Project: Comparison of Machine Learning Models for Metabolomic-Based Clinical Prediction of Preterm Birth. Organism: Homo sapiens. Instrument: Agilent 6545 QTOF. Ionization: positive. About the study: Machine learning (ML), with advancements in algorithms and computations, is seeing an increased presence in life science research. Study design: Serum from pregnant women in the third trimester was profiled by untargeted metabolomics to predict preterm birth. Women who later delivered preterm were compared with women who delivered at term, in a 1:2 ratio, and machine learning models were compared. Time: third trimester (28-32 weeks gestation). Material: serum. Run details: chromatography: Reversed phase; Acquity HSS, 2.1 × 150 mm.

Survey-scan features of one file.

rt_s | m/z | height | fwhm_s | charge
492 | 365.192 | 1.1e3 | 20 | -
492 | 472.301 | 1.0e3 | 4 | 1
492 | 129.562 | 9.4e2 | 4 | -
492 | 359.218 | 7.4e2 | 3 | -
493 | 179.143 | 3.6e3 | 4 | 1
493 | 159.080 | 7.6e2 | 4 | -
493 | 347.265 | 6.5e2 | 3 | -
493 | 265.176 | 1.6e3 | 5 | -
493 | 630.385 | 8.2e2 | 10 | 2
493 | 357.223 | 7.8e2 | 6 | -
494 | 608.372 | 1.0e3 | 11 | 2
494 | 255.099 | 1.7e3 | 4 | -
494 | 586.359 | 1.2e3 | 10 | -
494 | 233.150 | 1.3e3 | 6 | -
495 | 309.130 | 3.9e3 | 4 | 1
495 | 213.148 | 1.2e3 | 4 | -
495 | 248.162 | 7.3e2 | 4 | -
495 | 240.120 | 2.5e3 | 4 | -
495 | 253.140 | 1.6e3 | 4 | -
495 | 275.123 | 9.9e2 | 4 | -
495 | 343.207 | 9.5e2 | 5 | -
495 | 176.142 | 7.7e2 | 4 | -
495 | 155.570 | 7.5e2 | 3 | -
495 | 323.145 | 7.4e2 | 8 | -
496 | 405.187 | 1.6e3 | 5 | -
496 | 387.178 | 1.4e3 | 3 | -
496 | 404.205 | 1.1e3 | 4 | -
496 | 425.135 | 9.4e2 | 4 | -
496 | 189.090 | 1.0e3 | 4 | -
496 | 81.520 | 1.0e3 | 112 | -
496 | 440.265 | 6.1e2 | 15 | -
497 | 207.135 | 2.0e3 | 5 | -
497 | 564.346 | 1.4e3 | 10 | 2
497 | 586.861 | 9.3e2 | 9 | -
497 | 291.205 | 6.2e2 | 4 | -
497 | 240.134 | 1.4e3 | 3 | -
497 | 218.153 | 9.5e2 | 4 | -
497 | 295.151 | 1.8e3 | 6 | 1
498 | 262.177 | 1.8e3 | 4 | -
498 | 542.334 | 1.5e3 | 11 | 2
498 | 303.215 | 1.5e3 | 3 | -
498 | 335.182 | 2.2e3 | 6 | 1
498 | 285.205 | 2.1e3 | 4 | 1
498 | 191.599 | 1.0e3 | 3 | -
498 | 96.960 | 7.4e2 | 83 | -
499 | 327.156 | 8.8e2 | 4 | -
499 | 418.252 | 7.3e2 | 12 | -
499 | 341.171 | 2.5e3 | 4 | 1
499 | 396.239 | 8.7e2 | 10 | -
499 | 313.198 | 6.2e2 | 8 | -
500 | 520.320 | 1.7e3 | 10 | 2
500 | 105.562 | 9.1e2 | 3 | -
500 | 379.171 | 1.2e3 | 6 | 1
500 | 126.075 | 1.1e3 | 4 | -
500 | 220.166 | 6.7e2 | 3 | -
501 | 681.437 | 1.1e3 | 14 | 1
501 | 307.114 | 1.2e3 | 3 | -
501 | 251.089 | 9.9e2 | 4 | -
501 | 309.129 | 2.8e3 | 4 | -
502 | 279.192 | 1.3e3 | 5 | -
502 | 235.130 | 9.1e2 | 4 | -
502 | 374.226 | 8.6e2 | 11 | -
502 | 498.809 | 8.0e2 | 12 | -
502 | 254.120 | 3.3e3 | 3 | 1
502 | 195.583 | 6.0e2 | 2 | -
503 | 369.226 | 3.0e3 | 3 | 1
503 | 351.215 | 2.5e3 | 4 | 1
503 | 204.090 | 2.4e3 | 3 | 2
503 | 255.156 | 2.2e3 | 3 | -
503 | 316.283 | 1.9e3 | 3 | 1
503 | 386.252 | 1.1e3 | 3 | -
503 | 594.388 | 9.2e2 | 11 | -
503 | 224.603 | 6.8e2 | 5 | -
503 | 333.166 | 2.4e3 | 3 | 1
503 | 637.411 | 2.1e3 | 12 | 1
503 | 476.294 | 1.6e3 | 9 | 2
503 | 251.162 | 1.2e3 | 5 | -
503 | 341.119 | 1.1e3 | 3 | -
503 | 759.426 | 7.7e2 | 2 | -
504 | 498.307 | 1.5e3 | 10 | -
504 | 368.175 | 1.4e3 | 4 | -
504 | 407.202 | 1.1e3 | 11 | -
504 | 593.385 | 3.6e3 | 11 | -
504 | 450.320 | 4.0e3 | 3 | 1
504 | 432.309 | 9.3e2 | 4 | -
504 | 244.637 | 8.6e2 | 4 | -
505 | 472.302 | 4.9e3 | 3 | 1
505 | 414.299 | 1.4e3 | 4 | 1
505 | 315.135 | 1.0e3 | 3 | 2
505 | 233.011 | 7.8e2 | 4 | -
505 | 303.116 | 7.2e2 | 2 | -
505 | 137.523 | 2.2e3 | 4 | -
505 | 114.502 | 2.0e3 | 4 | -
505 | 93.989 | 1.9e3 | 4 | -
505 | 121.028 | 1.6e3 | 4 | -
505 | 368.017 | 7.9e2 | 4 | -
505 | 251.056 | 7.7e2 | 3 | -
505 | 123.507 | 7.2e2 | 3 | -
505 | 172.052 | 2.2e3 | 4 | 2
505 | 353.114 | 2.1e3 | 2 | 2
505 | 275.161 | 2.1e3 | 11 | 1
505 | 324.038 | 2.0e3 | 5 | -
505 | 340.023 | 1.4e3 | 4 | -
505 | 181.038 | 1.3e3 | 5 | 2
505 | 550.362 | 1.2e3 | 11 | 1
505 | 529.137 | 8.4e2 | 3 | -
505 | 204.980 | 7.0e2 | 4 | -
505 | 546.126 | 6.7e2 | 2 | -
505 | 159.525 | 6.2e2 | 4 | -
505 | 313.065 | 6.0e2 | 4 | -
506 | 269.172 | 4.2e3 | 4 | 1
506 | 299.182 | 2.9e3 | 4 | 1
506 | 267.134 | 6.3e2 | 4 | -
506 | 265.091 | 6.2e2 | 3 | -
507 | 549.360 | 5.0e3 | 11 | -
507 | 454.281 | 1.1e3 | 12 | -
507 | 209.117 | 9.7e2 | 3 | -
507 | 251.127 | 1.4e3 | 4 | -
507 | 179.106 | 7.1e2 | 4 | -
508 | 432.268 | 8.4e2 | 12 | 2
508 | 437.192 | 2.2e3 | 3 | 1
508 | 345.166 | 2.0e3 | 5 | 1
508 | 500.377 | 7.3e2 | 11 | -
509 | 339.177 | 3.3e3 | 6 | 1
509 | 439.229 | 8.2e2 | 5 | -
509 | 506.336 | 1.7e3 | 10 | -
510 | 319.150 | 3.0e3 | 4 | 1
510 | 462.310 | 1.6e3 | 10 | -
510 | 272.294 | 1.3e3 | 4 | -
510 | 337.161 | 1.2e3 | 5 | -
510 | 195.101 | 8.8e2 | 3 | -
511 | 277.104 | 8.5e2 | 4 | -
511 | 171.138 | 1.1e3 | 4 | -
511 | 193.119 | 6.0e2 | 4 | -
511 | 153.127 | 9.3e2 | 4 | -
511 | 445.198 | 6.4e2 | 10 | -
512 | 410.255 | 6.2e2 | 8 | -
512 | 369.226 | 3.4e3 | 4 | 1
512 | 231.135 | 2.4e3 | 4 | 1
512 | 331.151 | 1.6e3 | 3 | 1
512 | 253.119 | 1.4e3 | 4 | -
512 | 213.096 | 1.6e3 | 4 | 2
512 | 122.096 | 1.0e3 | 6 | -
512 | 121.088 | 9.6e2 | 4 | -
512 | 295.188 | 7.7e2 | 7 | -
512 | 306.204 | 6.5e2 | 4 | -
513 | 332.315 | 1.4e3 | 3 | -
513 | 233.609 | 9.0e2 | 4 | -
513 | 223.131 | 7.3e2 | 12 | -
513 | 317.171 | 7.0e2 | 7 | -
513 | 330.299 | 2.0e3 | 4 | 1
513 | 305.171 | 9.2e2 | 9 | -
514 | 297.176 | 1.5e3 | 5 | -
514 | 303.155 | 9.2e2 | 9 | -
514 | 456.351 | 6.8e2 | 9 | -
514 | 160.957 | 6.7e2 | 120 | -
514 | 269.208 | 1.1e3 | 4 | -
514 | 305.208 | 8.1e2 | 13 | -
515 | 186.185 | 4.3e3 | 3 | 1
515 | 321.166 | 3.1e3 | 4 | 1
515 | 249.145 | 9.9e2 | 6 | -
515 | 615.381 | 9.2e2 | 10 | 2
516 | 439.229 | 8.1e2 | 4 | -
516 | 261.107 | 6.3e2 | 4 | -
516 | 179.106 | 6.2e2 | 6 | -
517 | 323.145 | 3.4e3 | 4 | 1
517 | 195.583 | 1.6e3 | 4 | 2
517 | 207.135 | 1.4e3 | 4 | -
517 | 355.148 | 8.4e2 | 4 | -
517 | 347.181 | 1.3e3 | 5 | 1
517 | 349.161 | 7.6e2 | 5 | -
517 | 277.141 | 3.3e3 | 4 | 1
517 | 315.156 | 1.8e3 | 5 | 1
518 | 405.187 | 1.3e3 | 4 | -
518 | 491.299 | 8.1e2 | 14 | 2
518 | 252.122 | 1.7e3 | 4 | 1
518 | 291.156 | 1.2e3 | 17 | -
519 | 415.151 | 6.9e2 | 11 | -
519 | 593.869 | 6.9e2 | 12 | -
519 | 273.145 | 4.3e3 | 3 | 1
519 | 251.163 | 2.5e3 | 4 | -
519 | 469.287 | 1.1e3 | 13 | -
519 | 327.007 | 1.0e3 | 6 | -
519 | 272.294 | 8.6e2 | 4 | -
519 | 98.984 | 8.4e2 | 6 | -
519 | 348.989 | 3.5e3 | 4 | -
519 | 317.135 | 1.7e3 | 4 | 1
519 | 332.315 | 1.5e3 | 4 | 1
519 | 261.145 | 1.3e3 | 6 | -
519 | 283.130 | 1.1e3 | 4 | -
519 | 329.004 | 1.0e3 | 5 | -
519 | 135.080 | 8.6e2 | 4 | -
519 | 352.983 | 8.1e2 | 5 | -
519 | 523.301 | 6.5e2 | 3 | -
520 | 350.986 | 2.8e3 | 5 | -
520 | 289.177 | 2.1e3 | 4 | 1
520 | 407.202 | 9.9e2 | 6 | -
520 | 331.186 | 8.1e2 | 4 | -
520 | 371.181 | 7.8e2 | 5 | -
520 | 165.573 | 7.5e2 | 4 | -
